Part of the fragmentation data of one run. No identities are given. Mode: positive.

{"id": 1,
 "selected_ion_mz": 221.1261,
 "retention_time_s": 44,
 "peak_mz": [70.0665, 86.0968, 100.0753, 110.0729, 122.0578, 123.0591, 131.0027, 132.1003, 133.0515, 136.9318, 149.0166, 154.9369, 167.0926, 203.1184],
 "abundance": [6, 23, 30, 11, 100, 5, 5, 5, 5, 6, 7, 5, 4, 18]}

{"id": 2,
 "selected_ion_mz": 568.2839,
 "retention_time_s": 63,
 "peak_mz": [70.0657, 112.0865, 115.0849, 127.0864, 128.0893, 147.0758, 155.0807, 156.0868, 198.1241, 226.1172, 227.1004, 244.1282, 269.1581, 283.1420, 354.1765, 398.2044, 433.7171, 437.1759, 491.2454, 539.7748, 540.2767, 568.2820],
 "abundance": [20, 7, 5, 100, 8, 6, 91, 9, 18, 31, 7, 34, 7, 8, 8, 12, 6, 6, 10, 17, 14, 16]}

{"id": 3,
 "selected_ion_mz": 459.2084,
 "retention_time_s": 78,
 "peak_mz": [70.0654, 127.0865, 128.0904, 130.0490, 147.0765, 155.0816, 156.0833, 157.0978, 185.0906, 226.1188, 227.1036, 244.1294, 252.1354, 266.1114, 323.1351, 323.1699, 331.1625, 353.1451, 382.1719, 395.1677, 405.1882, 410.1645],
 "abundance": [39, 100, 8, 8, 24, 62, 8, 8, 6, 11, 9, 50, 6, 6, 7, 6, 8, 10, 6, 8, 19, 8]}

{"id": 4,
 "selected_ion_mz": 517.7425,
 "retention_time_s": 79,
 "peak_mz": [127.0865, 155.0822, 173.0925, 252.1335, 254.1642, 266.1083, 372.1602, 372.6653, 393.1708, 396.1761, 405.1938, 453.7162, 467.1919, 495.2335, 496.7286, 506.2215, 509.2294, 509.7274, 514.7311, 515.2358, 515.7332, 517.7417],
 "abundance": [19, 18, 6, 7, 8, 6, 15, 9, 5, 6, 7, 8, 10, 5, 5, 6, 27, 18, 24, 14, 7, 100]}

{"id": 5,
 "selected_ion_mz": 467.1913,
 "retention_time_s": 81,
 "peak_mz": [70.0648, 127.0863, 155.0828, 288.1144, 323.1260, 332.1342, 379.1497, 388.1573, 394.1588, 403.1608, 403.6623, 418.7227, 420.6682, 421.1537, 435.6785, 436.1714, 444.6784, 445.1801, 458.6775, 459.1818, 459.6799, 467.1886],
 "abundance": [45, 40, 40, 100, 20, 37, 34, 24, 24, 93, 26, 22, 16, 19, 17, 17, 58, 41, 65, 38, 25, 71]}

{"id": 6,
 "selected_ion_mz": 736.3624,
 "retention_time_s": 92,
 "peak_mz": [110.0716, 197.1035, 214.1303, 257.1246, 258.1095, 266.1250, 412.1969, 439.2415, 496.2625, 526.2430, 585.3043, 585.8021, 599.2977, 599.7999, 607.8134, 608.3109, 663.3290, 663.8286, 664.3297, 727.8484, 728.3524, 736.3623],
 "abundance": [16, 14, 11, 13, 10, 6, 9, 6, 7, 5, 10, 6, 11, 7, 8, 7, 17, 12, 5, 13, 9, 100]}

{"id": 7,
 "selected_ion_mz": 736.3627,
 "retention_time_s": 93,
 "peak_mz": [110.0713, 197.1038, 214.1299, 257.1250, 258.1097, 275.1342, 412.1951, 439.2434, 496.2660, 526.2382, 585.3007, 585.8044, 599.2986, 599.7981, 607.8116, 608.3118, 663.3272, 663.8292, 727.8524, 728.3522, 728.8521, 736.3619],
 "abundance": [16, 14, 10, 10, 11, 6, 7, 4, 6, 5, 11, 6, 8, 9, 8, 6, 12, 9, 13, 11, 6, 100]}

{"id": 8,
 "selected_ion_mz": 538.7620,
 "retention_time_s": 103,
 "peak_mz": [70.0656, 127.0870, 129.1021, 130.0488, 147.0765, 155.0816, 156.0835, 198.1244, 209.0937, 226.1216, 227.1017, 229.0966, 244.1304, 245.1329, 252.1358, 323.1726, 357.1514, 380.1978, 454.2072, 477.2454, 523.2661, 535.7413],
 "abundance": [18, 51, 6, 10, 45, 57, 6, 6, 5, 13, 16, 7, 100, 18, 14, 8, 7, 6, 7, 9, 5, 8]}

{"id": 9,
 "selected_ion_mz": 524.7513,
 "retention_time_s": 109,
 "peak_mz": [70.0676, 155.0815, 157.1083, 444.1938, 452.2107, 460.7292, 493.7435, 495.2255, 495.7244, 502.2536, 506.2378, 507.7150, 508.2215, 514.7595, 515.2526, 516.2421, 516.7363, 517.2383, 521.7374, 522.2453, 522.7476, 524.7510],
 "abundance": [9, 7, 13, 6, 9, 12, 12, 9, 6, 12, 10, 6, 11, 18, 16, 26, 8, 10, 9, 8, 11, 100]}

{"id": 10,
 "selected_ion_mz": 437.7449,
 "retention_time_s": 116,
 "peak_mz": [70.0659, 98.0602, 126.0555, 127.0871, 128.0902, 129.1024, 147.0770, 155.0818, 156.0840, 167.1182, 186.1244, 195.1140, 244.1308, 245.1326, 252.1346, 283.1775, 284.1804, 312.1786, 349.1882, 372.2252, 380.2299, 381.2334],
 "abundance": [31, 12, 19, 100, 12, 57, 18, 93, 12, 7, 34, 17, 79, 12, 9, 62, 11, 7, 5, 6, 66, 20]}

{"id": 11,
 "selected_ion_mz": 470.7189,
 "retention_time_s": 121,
 "peak_mz": [127.0855, 155.0819, 288.0958, 328.1625, 343.1774, 416.1883, 434.2051, 464.2282, 467.7091, 468.2086, 470.7169],
 "abundance": [4, 4, 6, 4, 5, 6, 4, 4, 7, 7, 100]}

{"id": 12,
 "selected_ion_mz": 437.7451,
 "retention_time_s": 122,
 "peak_mz": [70.0657, 98.0605, 126.0555, 127.0871, 128.0900, 129.1027, 130.0506, 147.0769, 155.0820, 156.0851, 167.1183, 186.1248, 195.1133, 227.1036, 244.1303, 245.1334, 252.1356, 283.1780, 284.1810, 312.1811, 380.2310, 381.2340],
 "abundance": [33, 14, 20, 100, 8, 46, 4, 20, 81, 7, 9, 36, 15, 6, 69, 10, 11, 56, 10, 7, 50, 13]}

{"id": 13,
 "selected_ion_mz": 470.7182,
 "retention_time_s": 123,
 "peak_mz": [155.0820, 288.0941, 321.1147, 335.1604, 416.1886, 417.1848, 440.2369, 454.2548, 461.7139, 467.7066, 468.2109, 470.7177],
 "abundance": [3, 9, 3, 4, 8, 3, 4, 3, 5, 4, 11, 100]}

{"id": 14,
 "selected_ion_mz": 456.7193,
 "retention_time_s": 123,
 "peak_mz": [70.0666, 127.0866, 244.1330, 271.1060, 280.1219, 335.1550, 335.6549, 336.1558, 344.1642, 344.6626, 369.6858, 377.6703, 383.6840, 384.1812, 392.6906, 434.2073, 434.7050, 435.2122, 448.2036, 448.7061, 449.2104, 456.7164],
 "abundance": [17, 27, 14, 15, 16, 100, 46, 23, 25, 13, 17, 11, 18, 10, 36, 57, 26, 12, 32, 25, 15, 64]}

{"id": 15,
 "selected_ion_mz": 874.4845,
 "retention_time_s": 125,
 "peak_mz": [127.0853, 155.0823, 244.1317, 252.1359, 253.1366, 283.1768, 349.1927, 350.1924, 372.2258, 380.2316, 381.2311, 477.2839, 478.2900, 526.3046, 574.3401, 623.3526, 624.3564, 631.3596, 632.3596, 720.4072, 721.4086, 874.4835],
 "abundance": [3, 12, 2, 9, 2, 2, 7, 2, 1, 11, 2, 16, 5, 2, 2, 8, 2, 13, 4, 16, 5, 100]}

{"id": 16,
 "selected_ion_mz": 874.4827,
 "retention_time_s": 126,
 "peak_mz": [127.0868, 155.0820, 195.1142, 224.1391, 252.1351, 283.1785, 349.1910, 350.1923, 380.2305, 381.2331, 446.2444, 477.2852, 478.2889, 526.3035, 623.3533, 624.3540, 631.3587, 632.3632, 633.3706, 720.4075, 721.4086, 874.4819],
 "abundance": [3, 14, 2, 2, 13, 4, 10, 2, 12, 4, 2, 19, 5, 3, 10, 5, 18, 5, 2, 15, 6, 100]}

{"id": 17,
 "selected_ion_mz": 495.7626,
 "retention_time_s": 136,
 "peak_mz": [70.0653, 126.0550, 127.0868, 128.0917, 147.0783, 155.0824, 156.0864, 172.1080, 198.1255, 226.1185, 244.1313, 252.1371, 283.1413, 339.1822, 365.1622, 370.2008, 370.7017, 382.1859, 418.7294, 419.2276, 454.2421, 479.2365],
 "abundance": [23, 6, 100, 7, 8, 97, 9, 8, 6, 16, 25, 9, 7, 6, 6, 10, 6, 6, 14, 9, 8, 9]}

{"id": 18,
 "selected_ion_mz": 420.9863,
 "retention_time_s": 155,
 "peak_mz": [70.0662, 112.0882, 113.0723, 115.0880, 126.0567, 127.0878, 143.0826, 147.0776, 155.0832, 167.1195, 185.1049, 194.1308, 195.1149, 212.1423, 226.1216, 227.1117, 237.1373, 244.1323, 254.1636, 282.1603, 324.1692, 341.1874],
 "abundance": [100, 26, 13, 40, 15, 88, 12, 19, 25, 19, 86, 24, 65, 12, 20, 12, 25, 64, 75, 19, 14, 57]}

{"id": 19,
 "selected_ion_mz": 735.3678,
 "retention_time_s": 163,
 "peak_mz": [70.0644, 110.0699, 126.0538, 127.0850, 155.0800, 195.1110, 213.1211, 226.1167, 252.1083, 252.1303, 335.1442, 380.1788, 466.2727, 577.2801, 605.2742, 662.6724, 702.3284, 717.3726, 727.0392, 727.3748, 727.7073, 735.3660],
 "abundance": [28, 25, 19, 100, 82, 15, 24, 25, 10, 12, 12, 10, 29, 17, 31, 11, 11, 12, 18, 21, 12, 59]}

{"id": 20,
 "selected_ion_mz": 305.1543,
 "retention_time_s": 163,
 "peak_mz": [84.0817, 110.0694, 120.0788, 129.1002, 130.9997, 136.0734, 167.0908, 231.0819, 305.1533],
 "abundance": [5, 20, 8, 10, 3, 4, 4, 4, 100]}

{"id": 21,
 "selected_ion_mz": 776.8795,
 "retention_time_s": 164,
 "peak_mz": [70.0637, 126.0516, 127.0837, 129.0988, 155.0778, 195.1088, 226.1140, 229.0875, 244.1233, 246.1143, 252.1288, 283.1343, 283.1699, 357.1430, 380.2213, 477.2712, 598.8085, 599.3137, 623.3373, 720.3862, 721.3920, 776.8785],
 "abundance": [19, 18, 47, 21, 64, 18, 30, 30, 100, 48, 23, 22, 28, 34, 43, 30, 44, 32, 40, 37, 18, 84]}

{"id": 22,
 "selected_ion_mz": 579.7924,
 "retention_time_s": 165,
 "peak_mz": [70.0637, 110.0687, 115.0838, 126.0518, 127.0839, 129.0999, 155.0777, 167.1138, 186.0827, 195.1089, 198.1197, 203.0973, 226.1140, 244.1239, 252.1298, 266.1066, 283.1324, 341.1742, 403.2101, 487.2531, 487.7536, 500.2610],
 "abundance": [46, 17, 25, 26, 87, 31, 100, 17, 21, 26, 26, 24, 67, 20, 30, 18, 28, 22, 20, 53, 17, 21]}

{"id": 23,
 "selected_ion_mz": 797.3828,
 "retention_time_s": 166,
 "peak_mz": [70.0632, 115.0832, 127.0828, 129.0977, 155.0766, 226.1118, 244.1222, 283.1320, 283.1683, 354.1663, 380.2182, 437.1656, 508.2020, 525.2261, 622.3072, 622.6425, 623.3315, 679.3328, 740.0282, 740.3618, 740.6987, 741.0289],
 "abundance": [27, 23, 49, 21, 69, 85, 100, 49, 31, 49, 76, 23, 38, 55, 28, 25, 39, 28, 62, 71, 40, 25]}

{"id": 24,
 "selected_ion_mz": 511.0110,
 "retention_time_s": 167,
 "peak_mz": [70.0635, 98.0565, 115.0823, 126.0514, 127.0823, 129.0996, 147.0722, 155.0765, 167.1129, 169.0918, 195.1065, 213.1172, 226.1115, 244.1219, 252.1258, 283.1327, 283.1677, 341.1718, 349.1769, 366.2028, 380.2180, 477.2520],
 "abundance": [58, 23, 14, 41, 100, 19, 14, 90, 17, 12, 32, 18, 36, 52, 21, 19, 26, 17, 24, 12, 39, 14]}

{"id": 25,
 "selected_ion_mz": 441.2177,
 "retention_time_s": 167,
 "peak_mz": [70.0640, 84.0423, 101.0689, 129.0621, 130.0468, 147.0734, 155.0774, 168.0719, 169.0581, 183.1449, 186.0833, 241.0772, 252.1278, 257.1183, 258.1029, 265.1250, 266.1075, 283.1333, 308.1899, 335.1646, 380.1846, 439.2572],
 "abundance": [25, 46, 16, 22, 100, 60, 22, 26, 19, 30, 29, 52, 16, 16, 38, 17, 85, 54, 17, 17, 16, 17]}

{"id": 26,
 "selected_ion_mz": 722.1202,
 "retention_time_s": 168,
 "peak_mz": [70.0637, 98.0576, 126.0519, 127.0835, 129.0990, 147.0725, 155.0777, 167.1136, 195.1076, 226.1141, 244.1241, 252.1284, 266.1066, 283.1334, 283.1698, 349.1787, 380.2204, 381.2219, 477.2681, 574.3207, 623.3371, 639.3088],
 "abundance": [27, 10, 28, 70, 27, 13, 100, 14, 24, 25, 64, 25, 11, 20, 24, 14, 46, 9, 21, 9, 9, 9]}

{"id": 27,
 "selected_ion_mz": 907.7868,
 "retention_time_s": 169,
 "peak_mz": [126.0528, 147.0736, 155.0789, 157.0942, 185.0888, 226.1148, 244.1252, 283.1356, 283.1714, 380.2222, 409.2245, 457.7499, 458.2510, 477.2714, 598.8135, 599.3165, 623.3416, 720.3905, 762.8684, 763.3694, 817.4440, 907.7874],
 "abundance": [10, 11, 13, 34, 19, 17, 70, 15, 19, 36, 10, 20, 11, 14, 27, 17, 22, 22, 13, 11, 19, 100]}

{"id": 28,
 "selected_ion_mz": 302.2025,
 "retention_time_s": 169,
 "peak_mz": [86.0949, 87.0981, 110.0688, 157.1307, 158.1329, 185.1261, 231.1649],
 "abundance": [100, 6, 6, 78, 6, 7, 11]}

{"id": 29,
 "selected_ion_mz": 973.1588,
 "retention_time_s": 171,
 "peak_mz": [70.0647, 126.0537, 127.0850, 147.0743, 155.0797, 156.0825, 167.1155, 195.1115, 226.1168, 244.1268, 245.1303, 252.1319, 283.1383, 331.1579, 349.1836, 380.2253, 477.2737, 921.4656, 921.7994, 922.1355, 922.4675, 973.1578],
 "abundance": [13, 12, 55, 8, 100, 8, 7, 13, 9, 58, 7, 36, 7, 15, 21, 17, 7, 13, 19, 16, 9, 43]}

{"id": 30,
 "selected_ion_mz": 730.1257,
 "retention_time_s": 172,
 "peak_mz": [70.0651, 98.0598, 126.0541, 127.0860, 129.1014, 147.0760, 155.0810, 157.0959, 167.1170, 185.0916, 195.1122, 226.1185, 227.1012, 244.1284, 245.1311, 252.1330, 283.1402, 283.1758, 331.1597, 349.1858, 380.2277, 477.2721],
 "abundance": [18, 8, 18, 43, 9, 21, 69, 11, 9, 7, 17, 16, 8, 100, 14, 19, 11, 11, 15, 10, 18, 6]}

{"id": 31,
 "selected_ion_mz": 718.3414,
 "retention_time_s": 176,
 "peak_mz": [70.0633, 127.0830, 155.0766, 167.0762, 185.0867, 226.1125, 266.1425, 283.1320, 284.1526, 365.1349, 383.1448, 397.2332, 436.2077, 454.2144, 464.2015, 482.2107, 483.2140, 500.2192, 502.2730, 595.2919, 613.3010, 718.3415],
 "abundance": [39, 24, 30, 69, 56, 67, 99, 24, 86, 49, 67, 35, 23, 24, 36, 100, 27, 40, 78, 25, 37, 24]}

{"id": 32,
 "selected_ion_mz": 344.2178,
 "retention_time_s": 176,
 "peak_mz": [70.0627, 84.0785, 86.0930, 91.0510, 110.0673, 111.0715, 119.0449, 120.0780, 129.0992, 136.0717, 137.0757, 176.1138, 249.1515, 277.1359],
 "abundance": [6, 4, 7, 5, 31, 5, 10, 8, 6, 100, 9, 5, 18, 4]}

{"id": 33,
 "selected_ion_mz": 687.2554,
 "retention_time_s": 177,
 "peak_mz": [86.0914, 133.0521, 136.0668, 137.0699, 230.0632, 231.0464, 233.0770, 248.0721, 249.1438, 250.1469, 251.0867, 277.1371, 278.1402, 279.0796, 392.1573, 393.1155, 394.1008, 411.1249, 412.1281, 440.1904, 555.2096, 687.2548],
 "abundance": [6, 20, 100, 9, 4, 9, 4, 26, 81, 13, 16, 53, 9, 29, 5, 5, 5, 28, 6, 6, 8, 9]}

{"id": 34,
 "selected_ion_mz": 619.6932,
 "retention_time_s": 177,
 "peak_mz": [70.0609, 84.0392, 86.0909, 101.0647, 115.0791, 141.0931, 155.0716, 157.0872, 169.0862, 181.0491, 195.1001, 198.1104, 226.0676, 226.1043, 243.1290, 244.1138, 283.1228, 294.1260, 297.1361, 323.1515, 341.1614, 354.1547],
 "abundance": [43, 26, 21, 19, 32, 39, 24, 21, 36, 18, 17, 22, 22, 100, 20, 17, 29, 20, 19, 19, 18, 26]}

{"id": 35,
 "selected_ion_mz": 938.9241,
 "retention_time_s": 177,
 "peak_mz": [70.0608, 127.0782, 155.0714, 157.0871, 226.1043, 252.1187, 297.1369, 349.1674, 354.1548, 380.2058, 786.0337, 786.3683, 786.7024, 787.0361, 884.7422, 885.0776, 885.4117, 885.7469, 899.9063, 900.1584, 900.4076, 938.9256],
 "abundance": [22, 56, 100, 20, 70, 35, 26, 18, 31, 20, 57, 73, 58, 21, 60, 80, 58, 32, 24, 22, 19, 67]}

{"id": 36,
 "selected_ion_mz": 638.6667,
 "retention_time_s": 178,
 "peak_mz": [70.0609, 84.0395, 115.0790, 126.0456, 127.0784, 141.0939, 155.0707, 169.0860, 195.1004, 198.1088, 226.1043, 244.1148, 283.1221, 368.0923, 502.1623, 516.1570, 525.1631, 581.1695, 589.6791, 590.1796, 590.6824, 592.6966],
 "abundance": [51, 22, 21, 16, 21, 20, 27, 16, 19, 16, 47, 18, 23, 40, 31, 22, 23, 25, 100, 61, 20, 20]}

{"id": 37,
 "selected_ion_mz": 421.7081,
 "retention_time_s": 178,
 "peak_mz": [70.0613, 84.0749, 86.0908, 110.0662, 115.0766, 129.0936, 130.0984, 132.0947, 143.0717, 185.0784, 213.0722, 240.1220, 241.1201, 256.1490, 258.1306, 271.1366, 337.1287, 338.1307, 342.1088, 343.1146, 350.6738, 373.1454],
 "abundance": [11, 18, 10, 7, 6, 100, 6, 8, 11, 13, 32, 18, 8, 9, 12, 8, 6, 7, 16, 6, 14, 6]}

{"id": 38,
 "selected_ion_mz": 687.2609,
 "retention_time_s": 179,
 "peak_mz": [70.0616, 86.0915, 115.0799, 127.0788, 133.0535, 136.0680, 137.0706, 141.0952, 155.0727, 157.0893, 169.0871, 226.1059, 231.0491, 248.0740, 249.1460, 250.1491, 251.0893, 277.1385, 278.1430, 279.0815, 283.1245, 411.1275],
 "abundance": [13, 9, 8, 6, 15, 100, 9, 6, 9, 6, 6, 20, 8, 23, 81, 12, 16, 44, 7, 28, 7, 24]}

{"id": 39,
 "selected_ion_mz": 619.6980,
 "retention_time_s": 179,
 "peak_mz": [70.0616, 84.0396, 86.0917, 101.0654, 115.0802, 141.0945, 155.0730, 157.0882, 169.0877, 195.1013, 198.1132, 226.1062, 243.1315, 244.1165, 283.1244, 297.1386, 323.1527, 337.1321, 341.1645, 354.1573, 380.1741, 561.2753],
 "abundance": [52, 22, 24, 19, 29, 44, 26, 23, 35, 17, 25, 100, 20, 16, 31, 19, 22, 22, 23, 26, 17, 15]}

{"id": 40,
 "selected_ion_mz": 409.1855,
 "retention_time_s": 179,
 "peak_mz": [85.0338, 91.0495, 107.0428, 110.0648, 119.0422, 120.0725, 129.0958, 136.0673, 137.0713, 146.0522, 188.0593, 191.0723, 198.0415, 205.0861, 216.0540, 217.0587, 221.0762, 233.0771, 250.1048, 251.1064, 258.0811, 287.1241],
 "abundance": [6, 6, 10, 4, 5, 4, 6, 100, 19, 48, 14, 19, 5, 12, 16, 6, 5, 19, 37, 12, 4, 5]}

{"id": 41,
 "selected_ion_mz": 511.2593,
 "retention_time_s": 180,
 "peak_mz": [70.0611, 126.0497, 127.0791, 140.0739, 155.0733, 158.0842, 168.0659, 183.0667, 186.0761, 195.1009, 220.0941, 229.1420, 230.1449, 238.1049, 265.1152, 266.0980, 267.1010, 283.1238, 326.1898, 327.1912, 335.1524, 493.2503],
 "abundance": [16, 6, 11, 7, 15, 6, 18, 7, 14, 8, 9, 100, 14, 9, 6, 53, 8, 35, 84, 17, 6, 16]}

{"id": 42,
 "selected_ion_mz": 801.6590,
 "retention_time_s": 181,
 "peak_mz": [70.0642, 115.0844, 126.0522, 127.0841, 155.0783, 183.1463, 195.1097, 226.1147, 252.1296, 349.1817, 354.1711, 450.2163, 451.2585, 514.2421, 514.7440, 548.3099, 656.0075, 656.3421, 656.6773, 657.0104, 674.3130, 748.3700],
 "abundance": [41, 23, 32, 52, 84, 45, 34, 85, 49, 39, 40, 26, 54, 52, 33, 31, 81, 100, 56, 24, 36, 24]}

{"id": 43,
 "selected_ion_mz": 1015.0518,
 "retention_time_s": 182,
 "peak_mz": [127.0879, 155.0834, 226.1210, 244.1327, 252.1377, 349.1913, 354.1814, 354.2199, 389.1885, 429.2520, 451.2724, 548.3271, 549.3298, 674.3355, 694.3997, 777.3669, 791.4523, 792.4531, 937.5110, 938.0134, 938.5152, 1015.0522],
 "abundance": [14, 34, 5, 19, 16, 9, 4, 3, 4, 3, 8, 22, 7, 5, 6, 5, 22, 9, 15, 15, 8, 100]}

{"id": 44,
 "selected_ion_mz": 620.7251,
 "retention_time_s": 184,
 "peak_mz": [86.0979, 148.0620, 181.0630, 199.0740, 201.1263, 217.0848, 227.0694, 229.1222, 245.0803, 299.0919, 301.1560, 312.1596, 328.1188, 340.1545, 345.1459, 360.1094, 409.1772, 412.1891, 444.2147, 455.1844, 540.0142, 542.2163],
 "abundance": [100, 30, 35, 25, 26, 29, 35, 29, 55, 24, 27, 29, 43, 37, 40, 35, 36, 35, 26, 30, 60, 24]}

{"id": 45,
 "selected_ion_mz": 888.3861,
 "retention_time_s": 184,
 "peak_mz": [136.0775, 202.0849, 248.0910, 249.1633, 277.1584, 279.1014, 320.1282, 337.1554, 365.1505, 366.1532, 411.1566, 433.2149, 450.2409, 461.2099, 478.2360, 479.2392, 524.2426, 641.3012, 642.3035, 687.3073, 756.3289, 888.3851],
 "abundance": [18, 55, 11, 10, 11, 8, 6, 8, 100, 20, 21, 7, 8, 7, 43, 11, 11, 17, 7, 6, 8, 28]}

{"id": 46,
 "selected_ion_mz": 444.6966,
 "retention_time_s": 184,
 "peak_mz": [87.0573, 88.0406, 91.0556, 115.0518, 119.0504, 133.0625, 136.0773, 137.0804, 157.0622, 167.0461, 174.0896, 185.0580, 202.0851, 203.0867, 213.0545, 231.0638, 233.0954, 249.1630, 250.1238, 320.1283, 365.1514, 366.1550],
 "abundance": [5, 8, 7, 8, 7, 25, 100, 13, 18, 5, 9, 19, 82, 9, 5, 8, 5, 10, 5, 13, 23, 5]}

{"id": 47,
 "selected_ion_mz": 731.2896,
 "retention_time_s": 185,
 "peak_mz": [175.1212, 199.0738, 202.0857, 286.1072, 299.1029, 304.1657, 314.1027, 382.1419, 400.1518, 410.1361, 428.1467, 433.2103, 548.2381, 549.2413, 556.2076, 661.3238, 662.3270, 682.3000, 682.8020, 683.3011, 703.2773, 731.2885],
 "abundance": [39, 24, 14, 16, 19, 47, 19, 15, 21, 13, 37, 49, 100, 25, 28, 67, 23, 42, 35, 16, 13, 20]}

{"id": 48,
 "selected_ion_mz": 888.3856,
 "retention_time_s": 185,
 "peak_mz": [136.0773, 202.0850, 248.0906, 249.1629, 277.1581, 279.1012, 320.1293, 337.1548, 365.1501, 366.1532, 411.1561, 433.2138, 450.2412, 461.2103, 478.2362, 479.2378, 524.2421, 641.3020, 687.3080, 756.3287, 886.4148, 888.3839],
 "abundance": [19, 65, 13, 11, 12, 9, 7, 9, 100, 19, 23, 7, 8, 7, 42, 11, 10, 15, 6, 7, 10, 24]}

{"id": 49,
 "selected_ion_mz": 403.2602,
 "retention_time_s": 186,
 "peak_mz": [86.0977, 87.0563, 89.0607, 103.0398, 110.0712, 128.1106, 133.0616, 136.0775, 146.0625, 173.1307, 174.1342, 191.0852, 201.1267, 203.1409, 216.0695, 226.1234, 233.0998, 250.1223, 349.1902, 385.2620, 391.2053],
 "abundance": [40, 8, 4, 8, 4, 5, 6, 42, 13, 100, 13, 6, 17, 15, 5, 8, 8, 22, 7, 5, 4]}

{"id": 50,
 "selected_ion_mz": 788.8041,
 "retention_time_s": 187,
 "peak_mz": [145.0623, 173.0572, 175.1211, 199.0739, 230.0797, 286.1056, 304.1654, 314.1030, 327.1342, 345.1084, 433.2103, 543.1766, 548.2383, 549.2401, 661.3226, 662.3259, 671.2346, 731.3079, 739.8144, 740.3145, 740.8170, 788.8038],
 "abundance": [11, 34, 33, 16, 21, 13, 41, 12, 10, 17, 49, 22, 100, 28, 68, 22, 21, 11, 36, 26, 11, 32]}

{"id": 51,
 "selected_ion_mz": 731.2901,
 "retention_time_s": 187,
 "peak_mz": [155.0840, 175.1216, 185.0577, 199.0738, 202.0859, 242.0789, 299.1039, 304.1648, 314.1024, 382.1406, 428.1472, 433.2101, 442.1613, 548.2366, 549.2417, 556.2067, 661.3242, 662.3237, 673.7875, 682.3005, 682.7996, 731.2893],
 "abundance": [19, 35, 21, 27, 20, 19, 27, 56, 22, 19, 39, 56, 19, 100, 31, 26, 71, 19, 20, 60, 34, 30]}

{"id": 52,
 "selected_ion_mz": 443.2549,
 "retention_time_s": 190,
 "peak_mz": [70.0657, 127.0883, 142.0877, 187.1102, 188.1134, 229.1574, 230.1606],
 "abundance": [18, 6, 9, 36, 4, 100, 11]}

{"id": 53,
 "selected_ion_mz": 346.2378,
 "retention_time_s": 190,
 "peak_mz": [74.0621, 86.0978, 101.0723, 110.0719, 142.1245, 143.1194, 169.1339, 187.1463, 188.1503],
 "abundance": [5, 25, 15, 10, 16, 12, 4, 100, 7]}

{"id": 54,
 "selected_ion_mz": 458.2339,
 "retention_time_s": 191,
 "peak_mz": [86.0976, 136.0771, 137.0801, 182.0837, 249.1624, 250.1655],
 "abundance": [9, 100, 10, 5, 24, 5]}

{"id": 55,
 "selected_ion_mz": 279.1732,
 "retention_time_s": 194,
 "peak_mz": [86.0979, 103.0554, 110.0732, 120.0817, 121.0836],
 "abundance": [7, 13, 10, 100, 5]}

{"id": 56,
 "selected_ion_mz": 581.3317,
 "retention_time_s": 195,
 "peak_mz": [70.0662, 195.1150, 197.1062, 199.1431, 213.1405, 214.1322, 247.1692, 261.1665, 279.1372, 280.1402, 295.6955, 299.2231, 309.6937, 310.1940, 327.2182, 328.2202, 335.2119, 358.2198, 358.7217, 424.2718, 529.3206, 544.2844],
 "abundance": [17, 9, 12, 5, 11, 15, 14, 38, 100, 19, 8, 7, 38, 19, 33, 7, 5, 14, 6, 10, 7, 7]}

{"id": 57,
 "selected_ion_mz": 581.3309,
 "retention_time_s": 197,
 "peak_mz": [70.0665, 195.1155, 197.1052, 213.1415, 214.1320, 247.1681, 261.1660, 279.1370, 280.1403, 295.6960, 299.2227, 309.6937, 310.1940, 327.2181, 328.2216, 335.2112, 358.2206, 358.7224, 363.2060, 424.2726, 529.3192, 544.2829],
 "abundance": [17, 10, 12, 11, 17, 12, 41, 100, 17, 7, 9, 37, 17, 36, 7, 6, 12, 6, 5, 8, 8, 6]}

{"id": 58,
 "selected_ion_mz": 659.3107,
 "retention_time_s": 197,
 "peak_mz": [136.0770, 141.1038, 157.0621, 169.0991, 174.0896, 185.0580, 202.0844, 203.0877, 226.1208, 249.1617, 263.1422, 320.1281, 323.1727, 337.1550, 365.1492, 366.1526, 366.2173, 394.2125, 478.2334, 585.3102, 586.3124, 656.3480],
 "abundance": [36, 11, 7, 15, 9, 8, 100, 9, 7, 13, 13, 12, 9, 5, 47, 11, 5, 15, 6, 12, 5, 8]}

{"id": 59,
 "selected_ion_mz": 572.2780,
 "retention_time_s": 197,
 "peak_mz": [86.0978, 136.0770, 146.0627, 182.0819, 188.0723, 191.0846, 205.1005, 226.1223, 233.0949, 234.0967, 249.1624, 250.1218, 251.1242, 278.1164, 295.1679, 391.2035, 392.2032],
 "abundance": [9, 45, 10, 7, 4, 9, 5, 15, 19, 4, 7, 100, 17, 27, 12, 17, 6]}

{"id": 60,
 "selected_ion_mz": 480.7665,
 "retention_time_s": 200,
 "peak_mz": [70.0658, 98.0602, 126.0555, 167.1180, 169.1336, 181.1162, 182.1238, 195.1139, 196.1197, 197.1297, 279.1353, 292.1686, 294.1830, 361.2268, 363.2422, 376.1892, 377.1918, 389.2211, 391.2361, 392.2400, 460.2928, 473.2436],
 "abundance": [53, 22, 41, 28, 29, 17, 31, 98, 23, 34, 100, 21, 58, 17, 29, 59, 15, 45, 94, 28, 30, 23]}

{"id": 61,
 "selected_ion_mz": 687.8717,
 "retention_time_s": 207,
 "peak_mz": [70.0656, 155.0829, 229.1563, 252.1375, 268.1416, 286.1781, 309.6614, 358.1897, 367.2003, 383.2325, 425.7230, 434.2353, 480.2857, 481.2885, 496.7604, 497.2613, 618.3136, 619.3192, 631.3297, 631.8345, 632.3291, 687.8716],
 "abundance": [3, 2, 11, 3, 5, 3, 2, 3, 2, 5, 2, 3, 15, 5, 4, 3, 5, 2, 6, 5, 3, 100]}

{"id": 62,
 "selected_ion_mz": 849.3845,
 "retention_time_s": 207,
 "peak_mz": [101.0710, 136.0761, 181.0982, 257.1253, 264.1367, 267.1366, 275.1052, 292.1310, 293.1353, 309.1578, 375.1694, 376.1577, 393.1799, 403.1644, 420.1905, 421.1931, 540.2503, 558.2586, 583.2560, 584.2568, 684.3063, 849.3848],
 "abundance": [13, 46, 20, 11, 28, 14, 16, 100, 20, 10, 13, 9, 16, 19, 82, 16, 20, 14, 24, 9, 16, 26]}

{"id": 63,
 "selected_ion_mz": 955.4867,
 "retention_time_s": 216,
 "peak_mz": [147.0764, 226.1200, 227.1039, 233.1294, 244.1304, 245.1315, 261.1240, 278.1533, 325.1891, 354.1794, 355.1644, 372.1889, 389.1844, 390.1847, 614.2975, 632.3063, 662.3182, 679.3480, 857.4252, 858.4150],
 "abundance": [13, 11, 8, 6, 100, 11, 6, 5, 6, 7, 14, 4, 30, 5, 9, 12, 4, 4, 8, 4]}

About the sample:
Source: Homo sapiens
Instrument: maXis
Preparation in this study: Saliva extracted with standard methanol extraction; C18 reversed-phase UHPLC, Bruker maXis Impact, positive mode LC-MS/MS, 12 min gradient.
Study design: Saliva from ten healthy volunteers was collected at nine time points over a day, with some time points taken before and after tooth brushing. The study profiles saliva metabolite variation over time and with brushing.
Run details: time: time point 5; extract: methanol; material: saliva
Title: SEED - Saliva Metabolomics
Tags: SEED, Saliva
Accession: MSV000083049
